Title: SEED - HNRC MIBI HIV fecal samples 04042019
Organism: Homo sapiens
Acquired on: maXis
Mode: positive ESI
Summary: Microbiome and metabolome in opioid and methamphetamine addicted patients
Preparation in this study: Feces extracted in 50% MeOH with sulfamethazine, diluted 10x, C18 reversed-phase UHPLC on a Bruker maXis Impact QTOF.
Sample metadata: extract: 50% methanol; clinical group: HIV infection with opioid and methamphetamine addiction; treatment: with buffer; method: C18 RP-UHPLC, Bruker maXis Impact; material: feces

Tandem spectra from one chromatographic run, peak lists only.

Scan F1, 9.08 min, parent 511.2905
BEGIN PEAKS
142.940|100%
144.935|6%
184.891|8%
243.854|4%
256.266|7%
END PEAKS

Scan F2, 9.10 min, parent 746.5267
BEGIN PEAKS
493.327|1%
746.528|100%
END PEAKS

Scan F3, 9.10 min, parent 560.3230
BEGIN PEAKS
184.894|2%
224.885|1%
233.191|2%
277.219|2%
282.285|2%
310.313|2%
445.152|2%
449.293|7%
475.310|2%
493.318|10%
494.321|2%
519.327|2%
537.355|7%
538.340|2%
560.322|100%
END PEAKS

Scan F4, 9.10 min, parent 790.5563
BEGIN PEAKS
133.088|1%
164.922|1%
261.135|1%
264.844|1%
284.815|2%
790.554|100%
END PEAKS

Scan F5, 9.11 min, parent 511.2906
BEGIN PEAKS
80.950|5%
142.940|100%
242.854|4%
256.266|12%
283.269|11%
END PEAKS

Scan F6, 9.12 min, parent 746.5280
BEGIN PEAKS
164.924|1%
222.885|1%
254.215|1%
493.321|1%
746.528|100%
END PEAKS

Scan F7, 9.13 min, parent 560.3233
BEGIN PEAKS
282.283|9%
537.340|9%
560.322|100%
END PEAKS

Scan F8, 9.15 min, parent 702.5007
BEGIN PEAKS
449.295|1%
702.502|100%
END PEAKS

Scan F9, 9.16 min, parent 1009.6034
BEGIN PEAKS
277.221|1%
278.223|1%
537.354|1%
1005.654|1%
1009.603|100%
END PEAKS

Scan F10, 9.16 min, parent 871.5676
BEGIN PEAKS
133.087|4%
756.557|4%
871.566|100%
END PEAKS

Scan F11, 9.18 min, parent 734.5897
BEGIN PEAKS
164.923|13%
252.272|9%
264.272|29%
265.258|10%
266.291|6%
272.259|8%
282.285|59%
283.278|9%
300.293|23%
308.310|8%
344.291|6%
346.794|6%
454.293|12%
518.497|6%
536.513|23%
554.523|100%
555.525|41%
556.527|6%
572.532|38%
573.536|21%
675.472|5%
731.474|12%
732.459|11%
732.529|9%
END PEAKS

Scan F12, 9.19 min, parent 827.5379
BEGIN PEAKS
164.925|3%
184.072|2%
222.881|3%
284.814|2%
756.569|2%
827.539|100%
END PEAKS

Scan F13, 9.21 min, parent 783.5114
BEGIN PEAKS
524.512|3%
781.191|2%
783.513|100%
END PEAKS

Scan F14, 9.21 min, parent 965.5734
BEGIN PEAKS
221.088|4%
222.883|5%
963.608|12%
965.573|100%
END PEAKS

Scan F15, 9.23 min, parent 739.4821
BEGIN PEAKS
164.923|8%
736.543|25%
737.550|13%
739.485|100%
END PEAKS

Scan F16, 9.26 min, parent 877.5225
BEGIN PEAKS
164.926|2%
264.275|3%
269.002|2%
277.221|3%
405.271|3%
449.294|4%
450.295|2%
493.319|2%
877.523|100%
END PEAKS

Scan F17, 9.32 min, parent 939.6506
BEGIN PEAKS
227.203|2%
300.810|1%
884.618|2%
939.650|100%
END PEAKS

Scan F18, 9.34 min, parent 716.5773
BEGIN PEAKS
135.117|7%
142.942|7%
262.256|5%
264.273|12%
272.260|20%
282.283|38%
300.296|17%
518.494|12%
521.280|6%
536.510|100%
537.511|52%
538.523|40%
539.534|6%
554.525|23%
555.522|14%
556.545|12%
557.548|5%
713.453|43%
714.456|21%
END PEAKS

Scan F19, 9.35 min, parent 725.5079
BEGIN PEAKS
722.543|3%
725.504|100%
END PEAKS

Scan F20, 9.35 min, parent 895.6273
BEGIN PEAKS
227.205|1%
891.684|1%
892.687|1%
895.623|100%
END PEAKS

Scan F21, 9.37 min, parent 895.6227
BEGIN PEAKS
227.206|2%
228.204|1%
242.854|2%
892.661|1%
895.624|100%
END PEAKS

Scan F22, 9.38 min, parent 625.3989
BEGIN PEAKS
477.996|5%
540.013|11%
622.036|100%
623.040|26%
END PEAKS

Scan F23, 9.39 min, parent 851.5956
BEGIN PEAKS
227.202|2%
228.205|1%
851.597|100%
END PEAKS

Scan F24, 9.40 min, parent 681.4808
BEGIN PEAKS
82.946|3%
184.892|4%
284.818|3%
538.528|17%
539.527|12%
681.479|100%
END PEAKS

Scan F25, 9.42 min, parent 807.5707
BEGIN PEAKS
227.202|1%
228.203|1%
804.624|1%
807.569|100%
END PEAKS

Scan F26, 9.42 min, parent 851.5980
BEGIN PEAKS
227.207|2%
851.596|100%
END PEAKS

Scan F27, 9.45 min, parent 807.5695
BEGIN PEAKS
227.203|1%
228.207|1%
807.571|100%
END PEAKS

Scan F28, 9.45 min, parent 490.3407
BEGIN PEAKS
184.892|1%
208.046|14%
209.050|4%
210.039|2%
211.051|1%
472.332|3%
490.341|100%
END PEAKS

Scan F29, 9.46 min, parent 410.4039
BEGIN PEAKS
210.225|13%
211.227|4%
228.236|100%
229.239|17%
END PEAKS

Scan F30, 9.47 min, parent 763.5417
BEGIN PEAKS
227.205|1%
228.207|1%
763.542|100%
END PEAKS

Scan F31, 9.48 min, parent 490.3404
BEGIN PEAKS
184.894|2%
187.041|1%
208.045|21%
209.049|3%
210.042|2%
472.341|2%
490.341|100%
END PEAKS

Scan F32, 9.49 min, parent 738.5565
BEGIN PEAKS
227.204|14%
228.210|2%
342.784|2%
437.289|1%
454.303|3%
455.301|4%
484.326|1%
576.514|1%
623.409|1%
677.477|1%
735.538|10%
736.552|4%
738.560|100%
END PEAKS

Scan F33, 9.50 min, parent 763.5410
BEGIN PEAKS
227.203|1%
228.206|1%
233.191|1%
763.542|100%
END PEAKS

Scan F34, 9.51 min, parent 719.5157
BEGIN PEAKS
252.272|5%
253.276|2%
264.272|26%
265.276|4%
266.280|1%
272.261|1%
282.281|3%
506.500|1%
518.499|6%
519.499|3%
520.503|2%
536.510|4%
537.510|2%
719.517|100%
END PEAKS

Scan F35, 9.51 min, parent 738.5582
BEGIN PEAKS
227.203|6%
454.295|4%
455.298|3%
623.410|3%
735.482|8%
735.544|9%
736.492|4%
736.542|6%
738.557|100%
END PEAKS

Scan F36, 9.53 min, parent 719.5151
BEGIN PEAKS
252.271|1%
264.272|6%
265.278|1%
282.280|1%
506.500|1%
518.498|1%
519.503|1%
536.507|1%
719.516|100%
END PEAKS

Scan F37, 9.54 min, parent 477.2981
BEGIN PEAKS
90.980|4%
147.119|8%
177.014|6%
184.890|12%
251.048|5%
253.046|100%
254.046|17%
271.055|6%
307.113|5%
309.109|42%
310.110|12%
365.175|27%
366.177|11%
475.317|5%
END PEAKS

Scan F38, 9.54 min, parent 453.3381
BEGIN PEAKS
80.949|6%
184.889|5%
187.039|100%
188.043|11%
450.294|21%
451.302|11%
453.339|7%
END PEAKS

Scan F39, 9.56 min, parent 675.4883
BEGIN PEAKS
135.118|1%
149.135|1%
161.136|1%
163.152|1%
181.124|1%
195.141|1%
215.183|1%
229.164|1%
247.250|1%
249.188|1%
261.189|1%
265.256|2%
275.208|1%
283.264|1%
284.271|1%
311.276|1%
339.274|1%
340.277|1%
342.774|1%
357.283|11%
358.287|3%
538.527|1%
675.488|100%
END PEAKS

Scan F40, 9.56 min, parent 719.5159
BEGIN PEAKS
252.270|2%
264.272|12%
265.273|2%
518.501|3%
519.511|2%
719.516|100%
END PEAKS

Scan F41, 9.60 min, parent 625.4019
BEGIN PEAKS
477.994|5%
540.012|12%
622.035|100%
623.038|28%
625.400|5%
END PEAKS

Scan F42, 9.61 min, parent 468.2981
BEGIN PEAKS
184.889|5%
208.045|67%
209.051|17%
210.051|3%
220.043|7%
234.062|5%
248.077|5%
262.094|5%
264.108|6%
276.112|3%
332.171|7%
400.236|9%
466.541|10%
468.299|100%
END PEAKS

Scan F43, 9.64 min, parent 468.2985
BEGIN PEAKS
208.045|80%
209.050|31%
220.044|8%
234.057|6%
264.110|5%
332.171|6%
386.218|6%
400.235|15%
466.320|6%
466.540|20%
468.298|100%
END PEAKS

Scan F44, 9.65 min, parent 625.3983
BEGIN PEAKS
477.995|5%
540.014|12%
622.036|100%
623.038|27%
625.399|5%
END PEAKS

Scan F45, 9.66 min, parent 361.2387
BEGIN PEAKS
184.891|11%
249.114|5%
361.239|100%
END PEAKS

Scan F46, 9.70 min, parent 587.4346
BEGIN PEAKS
80.949|2%
184.895|1%
242.851|1%
342.779|2%
344.771|1%
558.026|3%
587.435|100%
END PEAKS

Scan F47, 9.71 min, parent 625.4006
BEGIN PEAKS
477.994|4%
540.011|11%
622.035|100%
623.039|26%
625.401|5%
END PEAKS

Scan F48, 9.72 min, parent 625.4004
BEGIN PEAKS
477.995|5%
540.013|12%
622.036|100%
623.038|27%
625.399|5%
END PEAKS

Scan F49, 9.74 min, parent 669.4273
BEGIN PEAKS
90.981|5%
196.867|5%
226.962|5%
359.033|5%
669.427|100%
END PEAKS

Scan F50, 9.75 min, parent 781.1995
BEGIN PEAKS
80.952|2%
95.086|2%
149.047|3%
223.065|4%
224.068|2%
268.302|3%
283.052|3%
299.067|6%
301.067|3%
310.322|3%
342.777|4%
343.023|3%
355.075|6%
356.071|6%
357.071|7%
358.066|3%
359.034|3%
371.108|2%
431.087|2%
781.196|100%
END PEAKS

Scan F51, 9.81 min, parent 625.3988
BEGIN PEAKS
477.996|5%
540.012|10%
558.021|5%
622.035|100%
623.037|25%
625.401|6%
END PEAKS
